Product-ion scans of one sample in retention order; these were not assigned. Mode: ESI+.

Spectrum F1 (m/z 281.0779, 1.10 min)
[113.965, 93]
[129.102, 83]
[175.036, 83]
[200.942, 89]
[232.091, 66]
[232.931, 83]
[234.933, 63]
[236.918, 93]
[247.930, 113]
[262.038, 70]
[263.911, 60]
[267.008, 66]
[272.930, 76]
[281.079, 1000]

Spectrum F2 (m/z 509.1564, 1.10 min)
[168.075, 93]
[220.928, 73]
[249.073, 80]
[251.067, 606]
[267.049, 96]
[281.076, 1000]
[282.077, 150]
[299.089, 596]
[322.107, 109]
[374.332, 70]
[386.770, 124]
[434.878, 83]
[446.857, 101]
[465.035, 91]

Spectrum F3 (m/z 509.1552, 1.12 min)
[174.025, 68]
[205.011, 70]
[251.070, 364]
[252.305, 70]
[269.080, 190]
[276.989, 73]
[281.080, 1000]
[282.085, 190]
[299.084, 396]
[300.093, 95]
[360.970, 83]
[385.040, 90]
[419.381, 78]
[432.516, 70]

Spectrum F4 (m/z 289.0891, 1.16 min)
[92.010, 139]
[127.038, 126]
[170.936, 139]
[200.026, 130]
[209.960, 148]
[219.174, 122]
[224.992, 217]
[227.967, 122]
[229.086, 609]
[243.132, 178]
[251.067, 1000]
[270.009, 126]
[275.074, 313]
[289.088, 713]

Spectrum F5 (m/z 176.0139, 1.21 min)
[84.960, 190]
[87.044, 226]
[124.918, 179]
[125.137, 262]
[133.926, 250]
[145.028, 690]
[146.960, 310]
[148.980, 179]
[150.021, 333]
[156.959, 369]
[158.953, 262]
[161.032, 310]
[176.014, 1000]

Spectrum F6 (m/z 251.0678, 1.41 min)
[85.027, 108]
[85.056, 146]
[117.034, 83]
[126.087, 142]
[144.051, 117]
[159.032, 96]
[196.070, 108]
[201.046, 104]
[202.892, 104]
[220.041, 154]
[231.085, 129]
[238.039, 158]
[245.139, 121]
[251.067, 1000]

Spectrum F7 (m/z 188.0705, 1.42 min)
[118.065, 375]
[120.020, 71]
[121.968, 107]
[134.021, 143]
[145.081, 80]
[146.058, 496]
[147.066, 98]
[153.096, 147]
[169.996, 49]
[176.055, 98]
[181.948, 179]
[188.073, 1000]

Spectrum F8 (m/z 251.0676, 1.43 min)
[82.945, 58]
[85.029, 126]
[128.044, 92]
[138.964, 70]
[201.982, 66]
[218.012, 66]
[221.079, 94]
[225.994, 60]
[226.950, 92]
[232.042, 73]
[234.951, 126]
[239.018, 58]
[248.991, 58]
[251.067, 1000]

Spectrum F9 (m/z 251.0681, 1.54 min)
[99.041, 426]
[154.040, 611]
[156.036, 574]
[162.039, 667]
[164.084, 574]
[171.021, 519]
[174.968, 408]
[187.160, 574]
[198.934, 408]
[203.034, 704]
[204.996, 500]
[230.086, 482]
[234.953, 1000]
[238.041, 500]

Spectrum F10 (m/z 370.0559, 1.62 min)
[105.031, 108]
[117.030, 56]
[145.029, 351]
[149.057, 56]
[164.051, 61]
[177.008, 58]
[177.054, 1000]
[178.057, 178]
[192.992, 54]
[197.021, 55]
[239.014, 77]
[248.991, 67]
[267.004, 90]
[327.160, 127]

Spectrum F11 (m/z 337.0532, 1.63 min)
[86.095, 38]
[148.056, 53]
[177.053, 47]
[188.066, 40]
[219.004, 31]
[230.095, 37]
[234.060, 33]
[247.987, 36]
[296.084, 41]
[299.928, 40]
[308.087, 37]
[308.992, 32]
[335.068, 39]
[337.051, 1000]

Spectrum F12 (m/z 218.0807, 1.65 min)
[100.978, 210]
[105.034, 365]
[106.036, 270]
[120.022, 165]
[132.982, 140]
[153.940, 140]
[156.038, 165]
[173.085, 220]
[177.014, 220]
[194.945, 185]
[196.077, 165]
[197.019, 210]
[206.059, 145]
[218.084, 1000]

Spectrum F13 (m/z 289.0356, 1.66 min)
[172.077, 254]
[177.052, 408]
[202.086, 631]
[214.096, 261]
[229.083, 1000]
[230.113, 569]
[248.993, 623]
[249.069, 261]
[251.062, 415]
[266.071, 500]
[266.998, 331]
[275.080, 346]
[285.012, 377]
[289.032, 562]

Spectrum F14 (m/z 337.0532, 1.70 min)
[127.035, 23]
[177.054, 21]
[196.079, 19]
[243.116, 18]
[266.142, 16]
[273.713, 17]
[276.902, 17]
[294.922, 25]
[299.878, 19]
[312.936, 23]
[319.070, 19]
[327.097, 21]
[335.073, 33]
[337.054, 1000]

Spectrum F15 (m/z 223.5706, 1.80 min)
[143.001, 152]
[158.969, 135]
[158.990, 149]
[159.969, 263]
[170.996, 131]
[171.023, 135]
[173.032, 135]
[177.009, 138]
[184.964, 180]
[194.055, 225]
[203.057, 353]
[212.063, 1000]
[213.060, 177]
[221.065, 356]

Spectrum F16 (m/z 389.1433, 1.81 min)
[130.052, 248]
[164.083, 149]
[169.066, 153]
[177.052, 413]
[225.152, 153]
[246.119, 145]
[273.118, 264]
[293.066, 153]
[303.105, 574]
[304.103, 165]
[329.161, 157]
[359.076, 169]
[387.136, 236]
[389.145, 1000]

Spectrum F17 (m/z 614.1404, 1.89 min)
[159.116, 407]
[261.101, 542]
[271.128, 475]
[337.068, 737]
[355.084, 466]
[429.044, 695]
[457.115, 517]
[459.063, 636]
[497.113, 813]
[599.133, 1000]
[600.146, 517]
[605.139, 602]
[611.188, 449]
[614.139, 907]

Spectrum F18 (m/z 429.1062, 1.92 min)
[175.039, 92]
[177.056, 88]
[207.098, 125]
[221.067, 119]
[253.109, 304]
[271.117, 1000]
[279.084, 119]
[297.101, 255]
[298.100, 133]
[315.110, 497]
[316.115, 193]
[333.125, 148]
[339.124, 92]
[427.130, 96]

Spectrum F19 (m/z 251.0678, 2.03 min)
[94.074, 46]
[110.000, 55]
[120.081, 439]
[146.059, 136]
[162.936, 47]
[166.084, 70]
[188.066, 164]
[206.081, 1000]
[207.082, 153]
[216.065, 67]
[216.932, 57]
[234.076, 129]
[234.949, 147]
[251.067, 335]

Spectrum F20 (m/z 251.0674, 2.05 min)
[85.028, 129]
[87.007, 133]
[100.988, 125]
[120.083, 533]
[128.046, 153]
[146.058, 482]
[160.033, 137]
[188.068, 231]
[192.060, 177]
[206.080, 977]
[207.089, 204]
[234.082, 263]
[239.065, 137]
[251.070, 1000]

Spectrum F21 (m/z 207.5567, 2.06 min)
[85.863, 112]
[116.985, 222]
[119.046, 207]
[147.043, 133]
[148.048, 151]
[158.996, 201]
[162.004, 151]
[165.009, 112]
[175.041, 180]
[177.008, 269]
[185.054, 107]
[191.020, 145]
[196.048, 1000]
[205.056, 163]

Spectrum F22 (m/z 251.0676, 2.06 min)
[85.027, 236]
[115.960, 103]
[125.020, 120]
[128.040, 99]
[167.040, 146]
[177.050, 180]
[195.102, 124]
[204.025, 133]
[206.067, 133]
[207.080, 112]
[221.087, 163]
[227.943, 112]
[229.054, 133]
[251.070, 1000]

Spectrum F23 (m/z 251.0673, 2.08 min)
[120.082, 86]
[122.036, 102]
[135.079, 102]
[159.042, 93]
[171.024, 99]
[177.022, 86]
[188.069, 96]
[209.953, 99]
[215.061, 118]
[234.943, 233]
[238.056, 105]
[241.080, 147]
[248.066, 121]
[251.065, 1000]

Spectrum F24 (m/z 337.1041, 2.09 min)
[145.029, 64]
[173.007, 50]
[177.045, 65]
[177.094, 55]
[193.064, 58]
[195.100, 85]
[259.093, 47]
[294.919, 47]
[296.100, 61]
[312.929, 102]
[313.902, 47]
[324.784, 49]
[335.227, 49]
[337.102, 1000]

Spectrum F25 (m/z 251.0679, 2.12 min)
[122.100, 64]
[129.019, 95]
[158.998, 60]
[185.964, 55]
[207.084, 60]
[211.991, 55]
[217.070, 51]
[223.959, 55]
[227.095, 58]
[229.080, 82]
[230.087, 75]
[234.950, 191]
[245.949, 58]
[251.067, 1000]

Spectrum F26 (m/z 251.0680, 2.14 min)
[96.050, 48]
[98.975, 40]
[111.042, 44]
[119.083, 46]
[149.903, 52]
[150.970, 46]
[156.989, 48]
[172.969, 63]
[200.951, 103]
[230.052, 67]
[234.951, 94]
[238.999, 71]
[249.071, 96]
[251.066, 1000]

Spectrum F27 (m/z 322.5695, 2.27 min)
[128.984, 154]
[188.023, 206]
[218.030, 161]
[246.047, 177]
[251.055, 190]
[254.047, 170]
[281.076, 232]
[283.058, 251]
[299.094, 164]
[302.050, 158]
[311.054, 328]
[311.073, 219]
[313.069, 254]
[320.061, 1000]

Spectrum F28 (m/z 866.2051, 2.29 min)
[313.035, 142]
[313.068, 374]
[314.074, 193]
[369.024, 243]
[379.077, 208]
[405.046, 217]
[415.099, 125]
[417.046, 128]
[433.110, 409]
[434.107, 119]
[565.154, 1000]
[566.149, 234]
[587.133, 134]
[681.084, 113]

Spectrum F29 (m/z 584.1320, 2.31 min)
[229.085, 264]
[337.099, 271]
[401.228, 271]
[405.051, 258]
[406.049, 258]
[415.095, 239]
[416.104, 297]
[433.102, 310]
[434.112, 271]
[434.531, 297]
[445.121, 271]
[456.098, 542]
[467.094, 406]
[584.134, 1000]

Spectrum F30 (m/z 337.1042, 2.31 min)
[121.066, 52]
[126.975, 52]
[158.996, 50]
[159.041, 62]
[219.068, 60]
[245.175, 57]
[250.246, 72]
[260.071, 54]
[270.082, 49]
[289.102, 54]
[290.963, 49]
[295.916, 57]
[312.929, 145]
[337.103, 1000]

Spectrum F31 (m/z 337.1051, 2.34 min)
[176.044, 29]
[187.067, 28]
[234.057, 31]
[243.064, 29]
[284.133, 30]
[287.107, 30]
[289.092, 34]
[295.153, 29]
[306.114, 36]
[312.930, 45]
[316.098, 111]
[330.949, 33]
[335.122, 59]
[337.104, 1000]

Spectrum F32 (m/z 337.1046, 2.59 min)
[168.055, 41]
[177.051, 71]
[189.042, 46]
[198.977, 43]
[220.046, 50]
[252.098, 50]
[265.035, 49]
[275.066, 46]
[276.927, 66]
[282.921, 46]
[294.913, 91]
[308.904, 43]
[320.888, 50]
[337.104, 1000]

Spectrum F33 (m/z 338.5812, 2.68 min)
[124.991, 375]
[149.061, 225]
[180.198, 187]
[203.016, 294]
[249.723, 212]
[256.995, 212]
[271.060, 1000]
[272.059, 287]
[311.926, 181]
[314.908, 194]
[318.067, 637]
[326.044, 212]
[336.147, 244]
[337.056, 412]

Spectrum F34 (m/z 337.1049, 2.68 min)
[143.001, 62]
[162.018, 65]
[185.054, 52]
[204.024, 63]
[207.804, 52]
[219.017, 94]
[243.055, 45]
[271.057, 229]
[289.095, 62]
[308.915, 67]
[313.898, 55]
[318.072, 73]
[335.129, 68]
[337.102, 1000]

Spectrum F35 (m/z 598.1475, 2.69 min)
[271.059, 1000]
[272.066, 375]
[287.062, 322]
[309.010, 226]
[337.106, 675]
[338.109, 480]
[345.030, 290]
[363.037, 530]
[364.043, 159]
[433.119, 276]
[435.134, 180]
[444.096, 163]
[579.166, 272]
[598.145, 177]

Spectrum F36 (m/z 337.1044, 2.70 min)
[136.995, 45]
[146.973, 51]
[149.133, 53]
[175.042, 47]
[189.034, 53]
[233.040, 55]
[251.108, 51]
[256.031, 53]
[271.048, 72]
[305.019, 53]
[305.088, 53]
[312.932, 127]
[335.098, 62]
[337.104, 1000]

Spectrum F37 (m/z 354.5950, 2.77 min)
[85.029, 63]
[129.057, 71]
[153.019, 371]
[177.056, 77]
[203.025, 147]
[219.020, 66]
[237.024, 74]
[270.061, 93]
[303.086, 451]
[325.074, 365]
[334.081, 544]
[335.080, 90]
[343.088, 1000]
[345.084, 71]

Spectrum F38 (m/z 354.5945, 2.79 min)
[147.049, 169]
[153.017, 731]
[177.052, 554]
[185.013, 221]
[229.088, 237]
[237.029, 470]
[261.054, 181]
[273.877, 177]
[303.083, 623]
[325.075, 1000]
[334.082, 675]
[334.293, 169]
[334.736, 161]
[343.087, 807]

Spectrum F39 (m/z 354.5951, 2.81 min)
[153.022, 161]
[167.051, 93]
[177.054, 201]
[235.837, 105]
[262.154, 111]
[286.049, 232]
[301.071, 669]
[303.086, 217]
[306.111, 115]
[313.034, 96]
[325.068, 313]
[330.328, 105]
[334.083, 362]
[343.087, 1000]

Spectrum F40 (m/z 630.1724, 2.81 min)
[129.054, 98]
[286.048, 189]
[301.071, 1000]
[302.074, 141]
[303.084, 291]
[331.100, 74]
[375.038, 129]
[378.028, 74]
[393.049, 189]
[463.124, 198]
[609.182, 101]
[611.195, 119]
[628.159, 275]
[628.661, 160]

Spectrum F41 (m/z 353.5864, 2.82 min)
[173.100, 123]
[184.102, 105]
[192.998, 112]
[220.997, 108]
[229.084, 105]
[286.046, 119]
[287.046, 148]
[287.285, 126]
[288.998, 105]
[301.071, 1000]
[302.073, 209]
[325.066, 105]
[333.087, 177]
[349.056, 162]

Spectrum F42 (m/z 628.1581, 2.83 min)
[286.049, 139]
[287.052, 48]
[301.071, 1000]
[302.076, 108]
[303.081, 91]
[304.086, 52]
[331.097, 64]
[360.019, 58]
[375.038, 161]
[378.029, 64]
[393.048, 225]
[463.125, 150]
[609.182, 110]
[628.159, 172]

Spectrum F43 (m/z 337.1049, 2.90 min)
[122.069, 49]
[163.963, 50]
[187.013, 62]
[207.066, 49]
[239.921, 66]
[259.017, 49]
[271.058, 50]
[289.809, 57]
[294.863, 81]
[305.042, 49]
[317.048, 59]
[319.027, 85]
[333.085, 57]
[337.105, 1000]

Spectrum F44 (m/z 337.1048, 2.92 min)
[126.973, 55]
[158.997, 66]
[160.074, 64]
[215.047, 55]
[222.045, 64]
[230.935, 57]
[232.096, 57]
[252.046, 68]
[278.060, 88]
[294.909, 61]
[312.927, 125]
[325.104, 61]
[326.140, 84]
[337.103, 1000]

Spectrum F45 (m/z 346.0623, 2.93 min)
[81.029, 320]
[85.030, 246]
[125.060, 475]
[129.053, 295]
[207.018, 344]
[219.020, 361]
[279.039, 312]
[324.065, 795]
[332.023, 279]
[332.054, 812]
[333.060, 394]
[333.133, 443]
[339.062, 271]
[346.064, 1000]

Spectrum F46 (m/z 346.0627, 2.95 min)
[125.065, 271]
[149.057, 472]
[177.006, 340]
[177.053, 251]
[201.010, 233]
[223.131, 321]
[229.083, 251]
[241.031, 258]
[243.159, 264]
[245.104, 428]
[251.064, 264]
[279.036, 308]
[344.247, 296]
[346.061, 1000]

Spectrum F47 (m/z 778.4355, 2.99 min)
[177.057, 15]
[212.141, 13]
[237.135, 37]
[244.107, 23]
[306.190, 33]
[309.187, 14]
[334.190, 14]
[351.191, 12]
[520.271, 12]
[662.370, 18]
[734.422, 14]
[750.439, 33]
[761.414, 15]
[778.436, 1000]

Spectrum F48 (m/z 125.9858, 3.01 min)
[84.959, 1000]
[120.993, 81]

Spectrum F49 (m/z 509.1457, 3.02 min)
[110.036, 131]
[207.066, 1000]
[251.067, 444]
[281.079, 632]
[282.084, 256]
[299.092, 353]
[317.030, 128]
[345.020, 194]
[347.067, 128]
[359.043, 174]
[377.048, 160]
[395.070, 177]
[419.063, 165]
[503.093, 188]

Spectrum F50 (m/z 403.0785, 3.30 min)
[177.052, 196]
[191.033, 216]
[219.020, 333]
[232.032, 201]
[317.066, 1000]
[318.070, 289]
[331.052, 382]
[340.062, 172]
[341.182, 177]
[350.079, 279]
[361.015, 167]
[361.058, 245]
[372.078, 451]
[401.158, 177]

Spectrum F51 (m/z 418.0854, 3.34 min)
[83.048, 200]
[219.010, 259]
[303.051, 195]
[332.050, 317]
[333.060, 224]
[347.075, 1000]
[348.076, 546]
[355.078, 185]
[367.064, 581]
[369.094, 190]
[371.366, 234]
[387.064, 263]
[387.102, 219]
[418.087, 688]

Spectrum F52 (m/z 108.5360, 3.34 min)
[87.004, 409]
[96.008, 1000]
[97.949, 318]
[98.854, 273]
[107.018, 333]

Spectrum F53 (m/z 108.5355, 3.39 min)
[98.510, 1000]
[105.516, 139]
[106.517, 112]

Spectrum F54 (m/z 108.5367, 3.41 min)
[87.004, 933]
[96.009, 833]
[103.999, 500]
[105.015, 1000]

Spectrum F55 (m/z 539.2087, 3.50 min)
[229.084, 65]
[281.078, 104]
[297.117, 58]
[393.139, 56]
[435.161, 114]
[453.170, 701]
[454.176, 348]
[455.177, 58]
[498.492, 240]
[498.992, 65]
[507.499, 157]
[507.996, 55]
[509.998, 98]
[539.214, 1000]

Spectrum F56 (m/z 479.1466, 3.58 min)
[85.024, 74]
[229.086, 116]
[245.016, 79]
[251.069, 1000]
[252.066, 114]
[269.050, 74]
[269.076, 325]
[270.086, 207]
[300.066, 84]
[318.094, 626]
[329.890, 74]
[352.096, 79]
[361.097, 79]
[427.255, 88]

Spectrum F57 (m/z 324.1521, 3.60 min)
[99.043, 207]
[161.013, 264]
[175.153, 276]
[239.069, 368]
[271.094, 609]
[278.072, 259]
[281.079, 1000]
[285.104, 270]
[291.129, 218]
[299.083, 236]
[304.911, 213]
[315.143, 345]
[316.156, 431]
[324.151, 305]

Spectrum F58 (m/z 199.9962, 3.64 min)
[116.972, 89]
[144.061, 93]
[158.000, 362]
[174.973, 128]
[176.011, 257]
[176.971, 179]
[176.989, 140]
[177.976, 101]
[179.015, 156]
[185.043, 144]
[193.996, 86]
[195.057, 156]
[195.991, 105]
[199.998, 1000]

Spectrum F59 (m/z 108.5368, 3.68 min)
[86.987, 765]
[90.909, 1000]
[96.008, 412]
[105.012, 647]
[105.986, 500]

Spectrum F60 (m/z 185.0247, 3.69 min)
[75.015, 237]
[133.980, 237]
[142.984, 254]
[143.029, 229]
[151.025, 347]
[161.018, 254]
[161.038, 365]
[163.969, 246]
[164.046, 322]
[170.042, 1000]
[172.036, 229]
[173.044, 254]
[174.970, 415]
[179.049, 737]

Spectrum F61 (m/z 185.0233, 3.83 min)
[106.962, 346]
[141.959, 359]
[142.985, 872]
[145.002, 359]
[145.102, 385]
[148.046, 282]
[160.984, 282]
[161.039, 346]
[170.043, 1000]
[173.966, 372]
[179.050, 718]
[180.052, 372]
[182.054, 410]
[183.071, 346]

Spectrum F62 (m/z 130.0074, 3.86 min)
[113.965, 209]
[120.023, 156]
[130.007, 1000]

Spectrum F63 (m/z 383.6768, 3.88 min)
[226.095, 16]
[234.131, 16]
[313.142, 21]
[349.117, 15]
[352.169, 19]
[361.165, 22]
[368.671, 69]
[369.169, 37]
[369.682, 48]
[370.178, 15]
[374.671, 167]
[375.173, 48]
[382.094, 19]
[383.676, 1000]

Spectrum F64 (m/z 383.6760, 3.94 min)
[136.078, 38]
[156.081, 35]
[205.098, 57]
[210.063, 41]
[219.035, 36]
[225.074, 47]
[252.269, 36]
[293.153, 36]
[313.145, 62]
[327.901, 47]
[332.846, 39]
[369.673, 36]
[376.658, 78]
[383.680, 1000]

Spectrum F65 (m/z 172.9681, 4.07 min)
[86.017, 68]
[90.015, 127]
[118.063, 116]
[131.924, 84]
[132.002, 359]
[150.013, 1000]
[152.018, 104]
[161.038, 88]
[169.944, 52]
[170.044, 223]
[171.048, 227]
[172.970, 88]

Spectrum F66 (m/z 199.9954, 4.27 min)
[116.977, 106]
[148.031, 93]
[157.906, 115]
[167.038, 123]
[173.960, 106]
[174.974, 123]
[176.012, 145]
[176.041, 247]
[176.980, 740]
[181.986, 97]
[193.248, 119]
[194.045, 167]
[194.986, 101]
[199.998, 1000]

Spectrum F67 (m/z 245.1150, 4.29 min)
[79.050, 250]
[111.042, 315]
[121.101, 226]
[124.087, 210]
[169.103, 234]
[177.056, 226]
[189.056, 701]
[191.046, 306]
[210.032, 282]
[219.076, 290]
[221.043, 218]
[222.080, 218]
[222.981, 242]
[226.181, 1000]

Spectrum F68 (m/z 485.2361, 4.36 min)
[259.093, 29]
[291.140, 31]
[300.079, 29]
[339.176, 38]
[377.130, 31]
[381.187, 48]
[388.846, 46]
[399.197, 408]
[400.198, 138]
[446.874, 41]
[464.879, 39]
[466.138, 31]
[482.209, 30]
[485.235, 1000]

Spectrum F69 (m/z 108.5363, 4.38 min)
[87.003, 1000]
[96.011, 448]
[96.997, 310]
[104.044, 575]

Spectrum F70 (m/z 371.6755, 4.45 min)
[183.083, 39]
[219.092, 37]
[229.100, 50]
[230.121, 45]
[244.112, 38]
[257.103, 37]
[314.078, 39]
[329.155, 43]
[335.661, 49]
[340.658, 111]
[341.159, 87]
[349.673, 155]
[350.664, 53]
[371.677, 1000]

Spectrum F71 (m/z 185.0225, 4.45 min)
[106.967, 149]
[130.989, 149]
[131.024, 226]
[138.961, 131]
[142.920, 125]
[142.986, 333]
[143.997, 327]
[145.010, 131]
[161.035, 911]
[167.138, 143]
[170.040, 1000]
[172.962, 208]
[176.099, 196]
[179.045, 440]

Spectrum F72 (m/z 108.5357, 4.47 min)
[87.004, 352]
[95.642, 51]
[96.008, 125]
[97.512, 102]
[98.511, 1000]

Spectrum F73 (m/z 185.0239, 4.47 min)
[96.994, 217]
[125.990, 395]
[133.978, 240]
[135.007, 256]
[142.986, 233]
[143.031, 287]
[152.030, 341]
[161.034, 1000]
[170.021, 341]
[170.041, 915]
[177.964, 225]
[179.042, 558]
[181.133, 209]
[182.051, 217]

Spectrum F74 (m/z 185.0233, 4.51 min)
[79.025, 128]
[115.031, 151]
[126.055, 102]
[133.979, 98]
[138.972, 109]
[142.044, 128]
[149.018, 102]
[161.033, 264]
[162.026, 143]
[170.042, 1000]
[172.965, 106]
[173.978, 125]
[177.979, 121]
[179.048, 200]

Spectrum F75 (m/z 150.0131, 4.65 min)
[93.068, 91]
[122.026, 91]
[131.974, 59]
[131.995, 56]
[150.013, 1000]

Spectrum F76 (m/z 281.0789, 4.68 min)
[97.100, 62]
[143.993, 84]
[151.065, 97]
[191.970, 123]
[193.945, 115]
[214.975, 88]
[224.967, 79]
[230.089, 75]
[234.921, 115]
[248.960, 84]
[262.184, 75]
[272.919, 101]
[281.078, 1000]

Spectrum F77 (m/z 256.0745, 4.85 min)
[189.060, 270]
[195.139, 1000]
[196.142, 301]
[202.022, 301]
[205.053, 405]
[213.048, 264]
[218.033, 362]
[226.048, 546]
[227.070, 276]
[229.020, 251]
[229.050, 822]
[234.948, 601]
[236.037, 828]
[252.951, 755]

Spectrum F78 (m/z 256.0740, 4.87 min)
[173.066, 199]
[177.052, 209]
[189.054, 592]
[195.197, 184]
[202.026, 322]
[205.048, 403]
[214.037, 204]
[216.940, 291]
[217.048, 296]
[229.049, 1000]
[234.947, 485]
[236.033, 388]
[242.065, 362]
[252.951, 271]

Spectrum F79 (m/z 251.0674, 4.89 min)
[169.014, 170]
[190.023, 259]
[192.070, 200]
[198.919, 207]
[199.028, 444]
[203.945, 252]
[204.015, 504]
[212.029, 296]
[219.041, 785]
[221.942, 185]
[228.045, 333]
[234.955, 304]
[242.058, 170]
[251.070, 1000]

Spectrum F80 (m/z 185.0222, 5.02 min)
[81.068, 123]
[124.975, 123]
[129.065, 127]
[141.042, 149]
[142.049, 116]
[145.947, 108]
[152.031, 138]
[160.926, 116]
[161.038, 381]
[170.041, 1000]
[172.966, 142]
[179.048, 306]
[179.981, 157]
[182.051, 168]

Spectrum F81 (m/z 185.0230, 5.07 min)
[84.958, 118]
[85.065, 113]
[98.966, 138]
[127.093, 113]
[133.972, 113]
[152.028, 207]
[161.036, 764]
[163.012, 133]
[170.041, 1000]
[172.968, 320]
[179.048, 246]
[181.011, 163]
[182.048, 310]
[183.078, 138]

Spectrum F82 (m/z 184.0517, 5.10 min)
[97.968, 447]
[128.062, 207]
[131.980, 200]
[133.975, 247]
[141.960, 287]
[142.971, 307]
[148.965, 173]
[159.965, 367]
[167.141, 180]
[170.043, 1000]
[177.975, 213]
[179.047, 553]
[182.056, 187]
[184.052, 187]

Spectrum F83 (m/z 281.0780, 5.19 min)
[97.100, 101]
[102.966, 126]
[180.084, 85]
[220.939, 85]
[225.081, 131]
[229.088, 106]
[234.171, 166]
[239.078, 95]
[247.165, 126]
[250.925, 116]
[256.968, 121]
[257.943, 141]
[270.092, 171]
[281.081, 1000]

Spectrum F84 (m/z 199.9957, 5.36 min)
[118.998, 131]
[129.067, 151]
[146.946, 107]
[154.082, 184]
[158.004, 209]
[158.966, 126]
[164.119, 102]
[167.095, 155]
[176.013, 214]
[176.981, 442]
[185.041, 155]
[187.118, 126]
[194.991, 301]
[199.997, 1000]

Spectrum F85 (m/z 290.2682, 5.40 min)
[137.131, 121]
[175.045, 130]
[179.977, 163]
[221.934, 126]
[229.087, 456]
[242.250, 809]
[243.247, 251]
[251.070, 860]
[257.956, 140]
[261.038, 140]
[262.951, 121]
[266.266, 135]
[275.075, 405]
[290.269, 1000]

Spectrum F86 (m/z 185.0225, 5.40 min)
[97.969, 165]
[119.959, 121]
[133.977, 515]
[142.041, 199]
[142.056, 170]
[148.052, 160]
[161.034, 277]
[170.043, 1000]
[171.043, 165]
[172.962, 252]
[174.057, 155]
[174.986, 219]
[179.044, 447]
[182.052, 384]

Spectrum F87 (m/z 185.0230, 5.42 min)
[101.952, 230]
[116.958, 222]
[133.979, 635]
[142.984, 833]
[143.999, 254]
[155.079, 254]
[159.966, 214]
[161.037, 1000]
[162.004, 262]
[170.043, 381]
[179.053, 317]
[180.019, 333]
[181.007, 230]
[182.055, 310]

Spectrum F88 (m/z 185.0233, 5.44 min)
[98.990, 137]
[133.045, 119]
[137.023, 133]
[140.992, 133]
[142.981, 142]
[152.029, 212]
[157.057, 119]
[161.033, 624]
[170.043, 1000]
[172.973, 234]
[178.996, 142]
[179.045, 376]
[180.016, 142]
[182.056, 173]

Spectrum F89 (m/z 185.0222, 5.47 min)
[124.897, 267]
[125.077, 211]
[133.981, 242]
[140.984, 180]
[155.079, 180]
[163.967, 236]
[168.909, 186]
[169.083, 199]
[170.043, 1000]
[171.078, 174]
[173.046, 174]
[179.044, 870]
[181.786, 255]
[182.051, 224]

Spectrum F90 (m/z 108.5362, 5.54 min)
[87.004, 211]
[95.030, 85]
[98.490, 88]
[98.513, 1000]
[98.667, 44]

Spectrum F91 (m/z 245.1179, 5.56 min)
[132.059, 380]
[159.043, 506]
[167.064, 430]
[189.055, 1000]
[190.053, 645]
[198.993, 417]
[200.945, 342]
[201.073, 481]
[207.841, 430]
[217.000, 443]
[221.922, 443]
[222.081, 405]
[229.085, 405]
[230.933, 582]

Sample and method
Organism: Citrus sinensis
MS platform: maXis 4G
Preparation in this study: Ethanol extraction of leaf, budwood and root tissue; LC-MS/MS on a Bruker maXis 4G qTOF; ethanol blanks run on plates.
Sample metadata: extract: ethanol
Project: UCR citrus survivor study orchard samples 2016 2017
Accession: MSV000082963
